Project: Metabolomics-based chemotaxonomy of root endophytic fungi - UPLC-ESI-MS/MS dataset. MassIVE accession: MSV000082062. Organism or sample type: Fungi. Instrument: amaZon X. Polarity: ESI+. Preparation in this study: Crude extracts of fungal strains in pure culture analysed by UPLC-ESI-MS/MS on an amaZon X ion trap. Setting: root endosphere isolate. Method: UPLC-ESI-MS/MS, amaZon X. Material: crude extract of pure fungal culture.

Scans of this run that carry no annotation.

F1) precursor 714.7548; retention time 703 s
640.3718   42%
641.3187   20%
642.3714   8%
695.3822   4%
695.6871   8%
695.9043   5%
696.3777   100%
697.3347   33%
697.5168   7%
698.3942   5%

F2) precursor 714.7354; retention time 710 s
439.9907   21%
567.3517   15%
640.3704   33%
641.2665   52%
653.3345   16%
695.4838   15%
695.7861   18%
696.3822   100%
697.3770   41%
698.5883   19%

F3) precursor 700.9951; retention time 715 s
282.1873   3%
646.6710   3%
647.6422   4%
664.6036   17%
665.6151   7%
681.6796   2%
682.6186   100%
683.0828   3%
683.5710   42%
684.6061   12%

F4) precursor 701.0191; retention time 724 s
282.1581   4%
442.2307   2%
634.5796   2%
646.5420   8%
664.6093   18%
665.5911   7%
666.6664   2%
682.6500   100%
683.5667   40%
684.5999   11%

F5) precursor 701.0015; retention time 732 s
282.1765   3%
300.0965   1%
646.6361   5%
647.6262   2%
664.6072   19%
665.5850   5%
681.8845   2%
682.6278   100%
683.6170   49%
684.5887   10%

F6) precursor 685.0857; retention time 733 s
282.1743   3%
283.1475   2%
426.2040   1%
630.5217   1%
631.6109   2%
648.5963   11%
649.5641   2%
666.6602   100%
667.6197   44%
668.6004   12%

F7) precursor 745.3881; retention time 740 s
433.1017   22%
463.0651   85%
487.0574   20%
489.1430   100%
615.3967   20%
632.2740   23%
712.3795   26%
726.5475   25%
727.4247   74%
728.4562   43%

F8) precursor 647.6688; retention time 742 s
290.9560   22%
317.0664   49%
364.4358   18%
384.9504   31%
392.9042   22%
403.1724   18%
441.0870   100%
442.1684   18%
567.0460   18%
591.3513   32%

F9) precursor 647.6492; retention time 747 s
291.0316   17%
316.9417   39%
385.9535   18%
418.1781   19%
441.1273   100%
507.2407   16%
535.1832   21%
555.2722   18%
591.2821   43%
618.5012   25%

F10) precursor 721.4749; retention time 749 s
390.0089   3%
392.1205   3%
397.0111   7%
408.1303   44%
409.1286   14%
437.1047   5%
574.2604   5%
701.5149   3%
702.6045   5%
719.4891   100%

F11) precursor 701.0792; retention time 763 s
282.1245   3%
646.5794   3%
647.6439   2%
664.6107   14%
665.6082   7%
666.6196   2%
681.6423   2%
682.6279   100%
683.6050   49%
684.6260   10%

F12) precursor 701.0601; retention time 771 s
282.0950   2%
634.5549   2%
635.5271   1%
646.5997   3%
664.6372   20%
665.6091   8%
666.6334   3%
682.6492   100%
683.5897   44%
684.6148   12%
